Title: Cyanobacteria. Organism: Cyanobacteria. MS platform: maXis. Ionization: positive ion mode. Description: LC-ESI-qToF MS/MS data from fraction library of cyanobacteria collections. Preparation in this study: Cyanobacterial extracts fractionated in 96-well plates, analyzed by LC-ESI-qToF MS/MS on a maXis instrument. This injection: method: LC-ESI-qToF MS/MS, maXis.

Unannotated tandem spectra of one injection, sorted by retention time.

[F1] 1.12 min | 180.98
M/Z | Relative [%]
159.00 | 18
152.95 | 13
144.98 | 22
141.96 | 27
140.01 | 14
134.96 | 12
134.92 | 17
132.49 | 14
114.99 | 14
113.96 | 17
112.96 | 13
105.98 | 14
103.00 | 16
101.00 | 100

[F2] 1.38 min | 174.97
M/Z | Relative [%]
174.97 | 34
156.96 | 23
146.01 | 48
138.50 | 18
137.00 | 29
117.00 | 12
116.51 | 16
116.00 | 100
108.49 | 36
108.00 | 20
107.00 | 53
99.49 | 26
97.99 | 20
90.48 | 12

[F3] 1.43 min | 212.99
M/Z | Relative [%]
176.01 | 38
155.01 | 12
147.01 | 9
146.51 | 20
146.01 | 100
138.00 | 13
137.50 | 19
137.00 | 77
135.05 | 14
125.01 | 16
116.00 | 51
108.50 | 22
107.00 | 19
97.99 | 29

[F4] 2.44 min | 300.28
M/Z | Relative [%]
300.28 | 100
298.14 | 27
291.75 | 5
270.15 | 5
264.74 | 5
257.24 | 5
252.13 | 6
238.12 | 5
235.17 | 6
219.09 | 6
211.15 | 5
210.05 | 6
169.09 | 5
106.98 | 6

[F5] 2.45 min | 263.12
M/Z | Relative [%]
263.12 | 98
248.14 | 100
218.13 | 43
205.07 | 43
200.08 | 35
194.10 | 47
181.09 | 64
180.55 | 35
165.06 | 45
157.01 | 40
142.08 | 37
111.04 | 36
105.01 | 35
70.22 | 34

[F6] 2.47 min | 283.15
M/Z | Relative [%]
283.15 | 100
264.14 | 14
254.15 | 12
226.11 | 13
225.11 | 30
197.98 | 10
197.08 | 15
191.07 | 10
182.10 | 14
181.09 | 11
165.09 | 17
159.05 | 10
151.08 | 11
147.08 | 25

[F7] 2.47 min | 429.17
M/Z | Relative [%]
429.17 | 100
420.26 | 11
414.06 | 10
412.28 | 10
348.01 | 11
290.12 | 10
290.05 | 10
269.59 | 10
250.17 | 11
235.07 | 10
186.59 | 10
151.04 | 10
145.09 | 11
135.97 | 9

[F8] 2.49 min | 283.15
M/Z | Relative [%]
283.15 | 100
283.11 | 5
281.14 | 5
231.08 | 5
225.11 | 26
224.10 | 7
209.08 | 6
209.04 | 5
205.13 | 13
193.09 | 6
189.42 | 5
181.09 | 6
162.98 | 5
124.09 | 5

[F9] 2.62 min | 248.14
M/Z | Relative [%]
248.14 | 100
229.15 | 9
221.11 | 10
206.09 | 8
205.05 | 10
201.85 | 9
201.01 | 9
189.08 | 8
167.11 | 10
160.05 | 8
159.01 | 8
111.05 | 10
109.10 | 8
95.96 | 8

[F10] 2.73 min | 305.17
M/Z | Relative [%]
305.17 | 100
305.14 | 23
303.15 | 21
285.11 | 10
273.05 | 9
235.10 | 11
230.25 | 11
226.13 | 10
225.08 | 9
193.10 | 9
179.05 | 10
176.54 | 12
176.08 | 10
166.57 | 11

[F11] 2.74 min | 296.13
M/Z | Relative [%]
296.19 | 9
296.13 | 100
288.11 | 9
273.67 | 12
268.13 | 14
232.11 | 14
225.15 | 9
197.12 | 9
194.10 | 9
172.08 | 10
165.05 | 9
164.60 | 13
164.11 | 11
138.99 | 10

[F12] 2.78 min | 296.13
M/Z | Relative [%]
296.23 | 26
296.13 | 100
294.32 | 8
257.25 | 8
251.12 | 13
246.60 | 8
237.74 | 8
232.62 | 9
202.11 | 8
191.64 | 10
171.11 | 8
154.55 | 9
148.93 | 8
115.51 | 8

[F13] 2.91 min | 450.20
M/Z | Relative [%]
450.20 | 100
431.20 | 6
431.06 | 3
409.10 | 3
292.93 | 4
282.63 | 5
264.10 | 4
257.12 | 3
250.16 | 4
170.16 | 4
166.09 | 4
133.10 | 3
112.04 | 5
100.87 | 4

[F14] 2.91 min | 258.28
M/Z | Relative [%]
258.28 | 100
256.19 | 7
240.27 | 7
240.25 | 7
199.15 | 7
181.12 | 6
179.96 | 7
178.95 | 9
161.16 | 7
155.06 | 7
137.13 | 6
130.08 | 7
127.11 | 6
107.08 | 6

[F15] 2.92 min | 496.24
M/Z | Relative [%]
496.58 | 15
496.24 | 56
494.56 | 100
494.33 | 10
494.22 | 53
475.24 | 10
463.80 | 9
363.22 | 9
343.15 | 11
334.86 | 10
308.09 | 14
295.13 | 10
263.13 | 9
185.01 | 9

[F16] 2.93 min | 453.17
M/Z | Relative [%]
453.26 | 5
453.17 | 100
451.21 | 19
450.20 | 60
439.22 | 10
424.22 | 29
378.83 | 4
222.16 | 8
220.05 | 5
219.06 | 5
218.06 | 9
179.15 | 7
137.06 | 7
137.01 | 5

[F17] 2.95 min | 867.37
M/Z | Relative [%]
820.12 | 5
701.30 | 5
590.11 | 5
455.17 | 18
454.17 | 27
453.87 | 4
453.17 | 100
451.20 | 7
450.20 | 16
439.20 | 6
438.20 | 17
437.19 | 33
272.17 | 4
237.16 | 4

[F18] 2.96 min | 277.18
M/Z | Relative [%]
277.18 | 100
277.11 | 8
266.14 | 8
259.14 | 9
252.10 | 8
252.04 | 7
220.58 | 8
207.01 | 7
199.50 | 8
197.12 | 8
196.59 | 9
153.08 | 8
118.94 | 9
104.45 | 7

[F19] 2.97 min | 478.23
M/Z | Relative [%]
478.23 | 100
476.26 | 10
476.22 | 26
455.15 | 8
402.15 | 8
356.26 | 9
341.13 | 10
293.21 | 8
278.22 | 9
274.63 | 9
270.02 | 8
235.10 | 9
217.12 | 9
202.13 | 8

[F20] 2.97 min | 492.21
M/Z | Relative [%]
492.21 | 100
345.17 | 12
291.97 | 8
288.94 | 7
278.21 | 9
246.21 | 14
241.02 | 8
227.20 | 22
213.03 | 7
209.19 | 21
191.18 | 16
170.94 | 8
135.12 | 18
95.09 | 12

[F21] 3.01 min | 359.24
M/Z | Relative [%]
359.24 | 100
357.21 | 12
342.22 | 7
340.26 | 7
338.20 | 7
324.15 | 8
310.89 | 6
279.19 | 7
239.16 | 7
182.05 | 6
180.99 | 8
162.13 | 7
139.99 | 6
100.08 | 8

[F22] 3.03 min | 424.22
M/Z | Relative [%]
424.23 | 100
220.05 | 10
218.06 | 24
202.04 | 11
201.03 | 9
200.05 | 20
189.16 | 9
185.02 | 9
183.02 | 8
165.05 | 7
164.07 | 7
155.03 | 9
147.04 | 8
136.08 | 9

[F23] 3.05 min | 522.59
M/Z | Relative [%]
522.60 | 100
520.17 | 22
520.09 | 17
516.87 | 10
483.72 | 9
479.24 | 10
478.24 | 9
471.18 | 10
417.25 | 9
255.04 | 10
208.21 | 9
207.19 | 8
207.00 | 9
167.10 | 8

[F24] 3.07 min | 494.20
M/Z | Relative [%]
494.56 | 100
494.39 | 7
494.21 | 62
492.24 | 14
492.06 | 7
466.24 | 11
325.20 | 7
289.16 | 7
271.13 | 7
266.21 | 7
266.14 | 7
242.29 | 14
183.06 | 7
142.15 | 7

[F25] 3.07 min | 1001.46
M/Z | Relative [%]
548.22 | 3
546.22 | 5
542.20 | 2
482.24 | 2
481.23 | 7
480.23 | 35
479.24 | 28
478.23 | 100

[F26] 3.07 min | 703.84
M/Z | Relative [%]
703.86 | 15
495.20 | 15
494.20 | 17
477.23 | 28
476.73 | 36
476.22 | 55
475.73 | 61
475.23 | 100
459.25 | 24
458.25 | 18
456.25 | 14
432.20 | 15
424.23 | 21
388.25 | 12

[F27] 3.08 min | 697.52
M/Z | Relative [%]
697.52 | 10
468.73 | 11
468.23 | 13
458.25 | 30
457.25 | 31
456.25 | 100
427.22 | 10
426.22 | 14
425.23 | 10
424.22 | 54
242.28 | 62
218.05 | 11
200.05 | 10
164.07 | 9

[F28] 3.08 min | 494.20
M/Z | Relative [%]
494.56 | 100
494.32 | 6
494.20 | 65
491.57 | 6
270.32 | 7
252.09 | 8
242.28 | 10
225.03 | 6
224.04 | 7
205.68 | 6
162.07 | 6
157.08 | 9
151.14 | 6
148.08 | 6

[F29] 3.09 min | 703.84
M/Z | Relative [%]
703.84 | 22
477.22 | 49
476.72 | 39
476.22 | 66
475.73 | 44
475.22 | 100
459.25 | 16
458.25 | 23
456.26 | 23
438.17 | 18
432.20 | 26
427.22 | 19
424.22 | 18
155.91 | 15

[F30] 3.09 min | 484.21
M/Z | Relative [%]
484.22 | 4
482.24 | 45
482.17 | 3
481.23 | 100
480.23 | 7
469.25 | 3
467.35 | 3
458.24 | 5
457.25 | 3
456.26 | 4
424.23 | 10
420.27 | 4
389.25 | 4
164.07 | 4

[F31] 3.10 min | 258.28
M/Z | Relative [%]
258.28 | 100
256.30 | 18
256.26 | 3
240.57 | 2
239.58 | 2
232.61 | 2
231.61 | 1
219.51 | 2
219.13 | 2
138.09 | 2
135.51 | 2
109.10 | 2
83.56 | 2
62.82 | 2

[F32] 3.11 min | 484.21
M/Z | Relative [%]
482.23 | 25
481.23 | 100
480.23 | 15
427.26 | 6
426.23 | 6
420.29 | 6
389.25 | 6
274.23 | 6
203.03 | 6
202.04 | 7
188.10 | 6
123.08 | 6
122.03 | 6
97.03 | 8

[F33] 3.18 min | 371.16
M/Z | Relative [%]
371.40 | 11
371.35 | 11
371.16 | 100
369.38 | 45
369.30 | 9
368.42 | 46
327.20 | 11
324.32 | 22
311.66 | 9
285.01 | 9
270.99 | 9
268.26 | 15
258.28 | 13
247.61 | 11

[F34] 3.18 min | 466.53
M/Z | Relative [%]
466.62 | 9
466.53 | 100
464.29 | 9
412.28 | 9
407.24 | 9
385.15 | 8
326.09 | 9
309.29 | 8
303.20 | 8
297.08 | 8
230.12 | 9
171.55 | 8
167.11 | 9
137.07 | 8

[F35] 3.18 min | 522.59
M/Z | Relative [%]
522.59 | 100
522.26 | 10
522.21 | 9
521.08 | 9
520.24 | 13
519.61 | 9
494.25 | 9
492.25 | 20
488.32 | 10
474.16 | 9
431.21 | 9
268.08 | 11
223.10 | 9
173.06 | 10

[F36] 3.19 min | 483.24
M/Z | Relative [%]
483.23 | 3
481.56 | 3
481.23 | 84
480.23 | 100
480.15 | 2
479.23 | 2
424.22 | 3

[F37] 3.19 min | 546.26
M/Z | Relative [%]
546.26 | 57
544.42 | 7
509.24 | 6
498.20 | 10
481.23 | 11
480.23 | 54
479.23 | 36
478.23 | 100
333.19 | 6
283.26 | 5
236.15 | 6
219.09 | 6
193.08 | 5
140.15 | 6

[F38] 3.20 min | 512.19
M/Z | Relative [%]
512.19 | 100
510.58 | 2
510.26 | 12
509.58 | 4
476.72 | 2
476.22 | 3
475.72 | 4
475.23 | 4
456.00 | 2
369.97 | 2
289.15 | 2
278.21 | 2
258.28 | 4
255.14 | 2

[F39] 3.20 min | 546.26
M/Z | Relative [%]
546.26 | 90
543.16 | 6
503.56 | 6
494.21 | 5
488.31 | 8
481.28 | 5
481.24 | 7
480.23 | 36
479.24 | 37
478.23 | 100
343.15 | 7
289.18 | 6
245.09 | 7
121.06 | 6

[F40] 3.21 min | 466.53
M/Z | Relative [%]
466.61 | 4
466.53 | 100
464.81 | 5
438.24 | 13
436.23 | 4
408.83 | 5
401.23 | 4
326.20 | 5
270.31 | 4
209.11 | 4
165.06 | 5
158.97 | 4
155.02 | 5
149.01 | 5

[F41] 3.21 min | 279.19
M/Z | Relative [%]
279.19 | 100
277.18 | 13
277.14 | 4
276.90 | 3
238.60 | 4
233.62 | 3
226.74 | 3
222.04 | 3
219.09 | 3
218.97 | 3
204.14 | 3
194.10 | 4
190.29 | 3
69.04 | 4

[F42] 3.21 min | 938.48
M/Z | Relative [%]
482.24 | 6
481.23 | 32
480.23 | 89
479.24 | 48
478.30 | 2
478.23 | 100

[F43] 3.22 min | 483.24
M/Z | Relative [%]
483.23 | 2
481.23 | 55
480.55 | 2
480.23 | 100
479.26 | 2
450.24 | 6
383.17 | 2
365.18 | 2
301.18 | 2
181.04 | 2
153.05 | 2
65.12 | 2

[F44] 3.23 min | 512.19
M/Z | Relative [%]
512.19 | 100
510.32 | 6
510.26 | 6
509.58 | 8
475.73 | 5
469.36 | 5
418.14 | 6
367.69 | 5
301.17 | 6
279.19 | 5
256.30 | 5
247.14 | 5
219.58 | 6
107.05 | 5

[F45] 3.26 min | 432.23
M/Z | Relative [%]
432.30 | 3
432.23 | 100
430.21 | 3
412.35 | 3
324.10 | 2
308.14 | 3
276.16 | 3
226.95 | 3
207.57 | 4
199.07 | 3
162.03 | 2
155.02 | 2
147.09 | 2
79.43 | 2

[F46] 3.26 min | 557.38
M/Z | Relative [%]
543.66 | 6
521.30 | 5
510.17 | 9
467.34 | 5
448.17 | 10
317.14 | 6
303.19 | 9
302.18 | 26
301.25 | 6
301.18 | 100
279.20 | 6
219.10 | 5
176.07 | 5
103.64 | 5

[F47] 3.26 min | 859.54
M/Z | Relative [%]
859.54 | 100
859.46 | 4
859.36 | 4
808.51 | 4
741.58 | 4
524.24 | 5
503.22 | 4
495.56 | 4
478.23 | 6
467.54 | 4
466.53 | 15
345.88 | 4
301.18 | 9
194.13 | 4

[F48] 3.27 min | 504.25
M/Z | Relative [%]
504.25 | 44
502.44 | 16
502.31 | 20
479.24 | 17
476.20 | 17
472.16 | 18
470.27 | 17
445.20 | 16
437.15 | 20
303.19 | 21
301.17 | 100
247.60 | 20
244.19 | 17
151.31 | 16

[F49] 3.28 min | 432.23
M/Z | Relative [%]
432.23 | 100
430.28 | 1
429.32 | 1
407.30 | 1
403.21 | 1
394.71 | 1
385.84 | 1
376.12 | 1
319.24 | 1
254.12 | 1
245.12 | 1
226.95 | 5
217.09 | 1
186.10 | 1

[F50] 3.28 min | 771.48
M/Z | Relative [%]
771.74 | 2
771.49 | 100
769.49 | 2
769.44 | 1
769.39 | 2
767.53 | 1
743.65 | 1
718.36 | 1
685.38 | 1
524.28 | 1
437.15 | 2
419.18 | 2
301.17 | 1
246.10 | 1

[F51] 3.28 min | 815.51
M/Z | Relative [%]
815.51 | 100
813.55 | 3
812.56 | 2
479.25 | 3
478.23 | 2
461.35 | 2
444.21 | 2
420.20 | 2
419.19 | 4
413.07 | 2
301.17 | 2
273.11 | 2
257.23 | 2
233.12 | 2

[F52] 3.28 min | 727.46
M/Z | Relative [%]
727.46 | 100
727.29 | 1
725.52 | 1
725.39 | 1
657.53 | 1
639.31 | 1
466.23 | 1
449.32 | 1
301.16 | 1
288.15 | 1
276.12 | 1
268.96 | 1
257.11 | 1
215.08 | 1

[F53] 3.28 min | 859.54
M/Z | Relative [%]
859.54 | 100
857.85 | 6
857.36 | 8
630.10 | 6
500.22 | 6
497.15 | 7
478.22 | 6
466.54 | 7
393.19 | 6
367.16 | 6
357.08 | 6
301.18 | 8
247.17 | 8
223.14 | 6

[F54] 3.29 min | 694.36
M/Z | Relative [%]
694.37 | 100
596.30 | 4
595.30 | 8
578.29 | 2
577.29 | 9
553.28 | 2
552.27 | 3
484.22 | 2
483.22 | 7
482.22 | 25
481.25 | 2
480.25 | 6
301.14 | 2
226.95 | 2

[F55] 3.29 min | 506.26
M/Z | Relative [%]
506.26 | 100
504.36 | 13
504.31 | 13
504.25 | 24
504.08 | 8
503.82 | 8
503.35 | 12
472.21 | 8
367.33 | 9
336.37 | 9
301.18 | 22
161.10 | 8
156.08 | 8
66.88 | 10

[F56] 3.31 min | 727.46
M/Z | Relative [%]
727.46 | 100
723.50 | 1
685.44 | 1
522.25 | 1
442.25 | 1
419.18 | 1
371.16 | 1
362.93 | 1
347.96 | 1
329.19 | 1
301.18 | 1
287.15 | 1
215.09 | 2
201.05 | 1

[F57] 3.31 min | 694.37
M/Z | Relative [%]
694.37 | 100
691.46 | 2
597.30 | 3
596.31 | 2
595.31 | 6
578.29 | 3
577.29 | 3
483.21 | 7
482.21 | 23
480.25 | 3
419.19 | 2
345.18 | 2
268.09 | 3
226.95 | 2

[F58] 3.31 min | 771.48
M/Z | Relative [%]
771.61 | 5
771.49 | 100
769.18 | 3
634.88 | 4
610.43 | 4
566.91 | 6
506.29 | 4
494.56 | 4
484.28 | 4
454.27 | 3
430.92 | 6
385.36 | 3
301.18 | 4
226.95 | 4

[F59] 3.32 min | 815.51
M/Z | Relative [%]
815.51 | 100
813.59 | 7
798.46 | 7
751.69 | 6
683.42 | 7
522.59 | 7
513.04 | 6
506.26 | 7
480.22 | 7
478.23 | 17
476.21 | 7
420.30 | 6
419.18 | 7
226.94 | 10

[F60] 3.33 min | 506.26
M/Z | Relative [%]
506.26 | 100
506.14 | 1
503.38 | 1
421.22 | 1
381.19 | 1
232.09 | 1
155.07 | 2

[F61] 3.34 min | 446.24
M/Z | Relative [%]
446.30 | 18
446.24 | 100
443.30 | 6
431.27 | 6
426.27 | 6
399.70 | 5
391.02 | 6
385.24 | 5
300.14 | 6
282.15 | 5
221.06 | 7
220.03 | 6
197.10 | 8
178.12 | 5

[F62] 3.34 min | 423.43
M/Z | Relative [%]
423.43 | 100
421.23 | 9
421.19 | 7
420.28 | 13
394.25 | 6
392.26 | 14
392.23 | 17
391.23 | 8
357.15 | 8
352.13 | 8
223.15 | 6
169.04 | 13
142.06 | 8
140.14 | 9

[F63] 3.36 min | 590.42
M/Z | Relative [%]
590.42 | 100
570.43 | 58
489.37 | 50
472.90 | 47
363.16 | 47
352.14 | 52
342.21 | 43
333.16 | 44
327.32 | 43
270.32 | 44
247.20 | 43
235.14 | 60
216.94 | 51
149.06 | 45

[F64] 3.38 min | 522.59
M/Z | Relative [%]
522.60 | 100
522.23 | 3
520.83 | 2
520.58 | 3
520.32 | 2
488.20 | 2
482.25 | 2
449.77 | 2
406.62 | 2
367.24 | 2
355.70 | 2
270.32 | 3
255.21 | 2
206.05 | 2

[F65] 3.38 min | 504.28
M/Z | Relative [%]
504.28 | 100
504.13 | 8
485.35 | 12
461.25 | 8
438.78 | 7
422.22 | 8
421.22 | 17
381.18 | 7
371.20 | 8
301.17 | 12
287.23 | 7
243.12 | 21
171.06 | 11
97.07 | 7

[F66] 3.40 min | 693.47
M/Z | Relative [%]
693.55 | 11
693.47 | 100
628.29 | 9
482.21 | 22
430.93 | 11
424.45 | 9
376.86 | 10
369.16 | 10
367.10 | 9
365.16 | 11
276.08 | 10
226.95 | 14
216.11 | 9
181.04 | 9

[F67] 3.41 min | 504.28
M/Z | Relative [%]
504.28 | 100
422.23 | 24
381.18 | 17
371.16 | 28
351.23 | 21
301.18 | 27
299.18 | 19
277.11 | 19
245.07 | 18
243.12 | 17
166.09 | 19
161.13 | 20
156.07 | 20
155.07 | 20

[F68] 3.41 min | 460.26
M/Z | Relative [%]
460.25 | 79
458.24 | 57
445.24 | 36
428.23 | 33
427.22 | 52
425.22 | 100
377.20 | 35
323.22 | 34
313.21 | 35
307.21 | 33
231.11 | 36
220.06 | 35
171.09 | 33
109.06 | 55

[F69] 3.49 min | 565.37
M/Z | Relative [%]
565.44 | 11
565.37 | 100
565.11 | 10
563.86 | 15
563.36 | 23
563.31 | 13
562.84 | 15
562.40 | 24
562.37 | 20
362.92 | 18
310.31 | 14
265.15 | 9
236.14 | 9
226.95 | 18

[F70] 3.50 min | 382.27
M/Z | Relative [%]
382.52 | 5
382.34 | 8
382.27 | 100
380.75 | 6
380.24 | 11
367.62 | 5
290.23 | 6
270.32 | 5
259.13 | 5
257.15 | 5
226.94 | 4
219.10 | 5
195.13 | 7
111.04 | 6

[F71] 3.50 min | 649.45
M/Z | Relative [%]
649.45 | 100
647.41 | 8
614.89 | 8
536.40 | 7
501.35 | 6
430.93 | 7
362.92 | 9
359.17 | 8
349.18 | 10
331.19 | 7
325.16 | 7
246.03 | 7
226.96 | 8
133.09 | 8

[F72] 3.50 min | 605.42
M/Z | Relative [%]
605.42 | 100
603.46 | 7
603.40 | 12
437.14 | 6
430.90 | 9
428.80 | 7
323.12 | 6
305.25 | 7
278.17 | 6
263.13 | 7
240.92 | 7
200.97 | 6
200.10 | 7
171.07 | 10

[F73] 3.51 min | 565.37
M/Z | Relative [%]
565.49 | 10
565.37 | 100
563.45 | 10
563.36 | 16
562.39 | 33
525.35 | 11
430.91 | 12
362.92 | 28
294.93 | 11
245.14 | 9
226.95 | 14
224.88 | 9
186.08 | 10
158.97 | 21

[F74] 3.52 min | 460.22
M/Z | Relative [%]
460.40 | 9
460.22 | 100
458.25 | 12
428.27 | 8
426.23 | 9
392.22 | 8
378.25 | 7
321.13 | 8
319.86 | 7
279.19 | 15
157.03 | 11
155.03 | 27
134.11 | 7
91.05 | 7

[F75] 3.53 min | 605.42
M/Z | Relative [%]
605.42 | 100
603.40 | 8
603.33 | 6
523.58 | 6
476.23 | 7
371.16 | 11
336.94 | 8
284.33 | 6
277.14 | 9
264.94 | 7
263.14 | 8
231.14 | 7
226.95 | 6
172.10 | 7

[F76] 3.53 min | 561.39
M/Z | Relative [%]
561.40 | 100
559.55 | 4
559.38 | 8
469.97 | 4
449.42 | 6
387.22 | 4
376.90 | 5
362.72 | 4
358.15 | 4
357.16 | 5
349.17 | 4
290.14 | 6
261.14 | 4
138.14 | 5

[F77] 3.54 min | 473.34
M/Z | Relative [%]
473.48 | 8
473.35 | 100
473.24 | 7
471.39 | 5
471.32 | 11
471.27 | 5
404.91 | 5
365.66 | 5
250.19 | 5
226.96 | 7
225.55 | 5
218.12 | 6
205.12 | 5
193.08 | 5

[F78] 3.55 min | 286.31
M/Z | Relative [%]
286.31 | 100
284.33 | 27
284.29 | 2
268.30 | 2
265.18 | 1
229.10 | 1
207.15 | 1
203.13 | 1
182.87 | 1
180.18 | 1
162.14 | 1
140.15 | 1
136.97 | 1
128.15 | 1

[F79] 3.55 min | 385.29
M/Z | Relative [%]
385.36 | 5
385.29 | 100
385.18 | 7
383.28 | 5
382.26 | 6
352.28 | 4
345.14 | 3
339.27 | 3
317.22 | 3
287.32 | 4
286.95 | 3
269.19 | 3
196.13 | 3
160.08 | 4

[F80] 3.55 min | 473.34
M/Z | Relative [%]
473.35 | 100
473.29 | 6
473.13 | 5
473.09 | 4
471.32 | 4
442.34 | 4
441.82 | 4
439.25 | 5
436.18 | 5
405.31 | 3
334.90 | 3
287.19 | 4
199.09 | 3
191.10 | 4

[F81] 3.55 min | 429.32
M/Z | Relative [%]
429.32 | 100
426.46 | 4
414.29 | 5
411.33 | 4
229.20 | 5
229.12 | 4
226.95 | 15
213.13 | 4
208.18 | 4
161.10 | 4
158.96 | 12
109.12 | 4
97.10 | 5
86.19 | 4

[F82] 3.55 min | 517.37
M/Z | Relative [%]
517.47 | 4
517.37 | 100
517.09 | 4
515.35 | 6
514.21 | 3
447.91 | 4
402.03 | 4
381.18 | 4
350.41 | 5
263.12 | 4
262.25 | 4
243.94 | 3
230.15 | 4
177.09 | 4

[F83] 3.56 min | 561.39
M/Z | Relative [%]
561.40 | 100
559.55 | 7
559.51 | 12
559.38 | 8
558.54 | 9
479.17 | 7
447.35 | 9
422.87 | 8
377.34 | 9
297.05 | 7
263.12 | 8
220.93 | 7
217.96 | 9
135.05 | 7

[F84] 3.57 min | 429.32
M/Z | Relative [%]
429.32 | 100
429.25 | 5
372.16 | 4
362.92 | 4
324.33 | 5
322.35 | 4
315.20 | 5
312.30 | 4
306.92 | 5
227.95 | 4
226.95 | 26
166.09 | 4
158.96 | 7
97.10 | 4

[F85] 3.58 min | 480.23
M/Z | Relative [%]
480.55 | 20
480.28 | 11
480.23 | 27
478.32 | 13
478.23 | 100
477.37 | 7
477.32 | 24
463.37 | 6
371.18 | 7
361.13 | 7
297.09 | 6
226.95 | 8
214.93 | 8
182.88 | 7

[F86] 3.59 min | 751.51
M/Z | Relative [%]
751.52 | 100
711.38 | 13
710.39 | 9
709.38 | 23
693.36 | 12
570.85 | 9
494.56 | 9
484.29 | 9
405.94 | 10
389.83 | 9
356.39 | 9
189.16 | 9
159.97 | 9
151.05 | 8

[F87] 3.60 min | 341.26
M/Z | Relative [%]
341.27 | 100
341.21 | 7
341.16 | 5
341.04 | 4
339.16 | 6
338.24 | 4
324.33 | 5
282.32 | 4
273.17 | 5
255.28 | 5
203.06 | 5
169.11 | 5
135.00 | 5
125.10 | 6

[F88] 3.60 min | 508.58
M/Z | Relative [%]
508.58 | 100
508.41 | 8
508.34 | 12
508.26 | 10
506.26 | 55
505.83 | 9
505.30 | 11
492.39 | 8
445.28 | 9
442.88 | 8
439.15 | 17
371.16 | 21
255.26 | 10
123.12 | 8

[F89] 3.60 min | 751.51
M/Z | Relative [%]
751.52 | 100
748.42 | 7
711.37 | 8
710.38 | 7
709.37 | 11
688.37 | 7
642.43 | 7
495.56 | 9
494.61 | 8
480.79 | 9
377.87 | 9
351.21 | 7
317.14 | 7
226.95 | 7

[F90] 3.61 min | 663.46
M/Z | Relative [%]
663.47 | 100
663.33 | 8
660.58 | 7
631.34 | 8
539.30 | 8
522.58 | 7
422.30 | 8
420.26 | 7
323.92 | 7
311.27 | 7
239.08 | 7
226.95 | 10
158.96 | 8
140.07 | 9

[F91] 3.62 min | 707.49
M/Z | Relative [%]
707.59 | 6
707.49 | 100
572.81 | 6
566.88 | 5
466.53 | 6
418.16 | 7
415.27 | 5
374.31 | 5
368.23 | 5
362.92 | 6
355.28 | 5
295.08 | 5
277.14 | 5
228.95 | 5
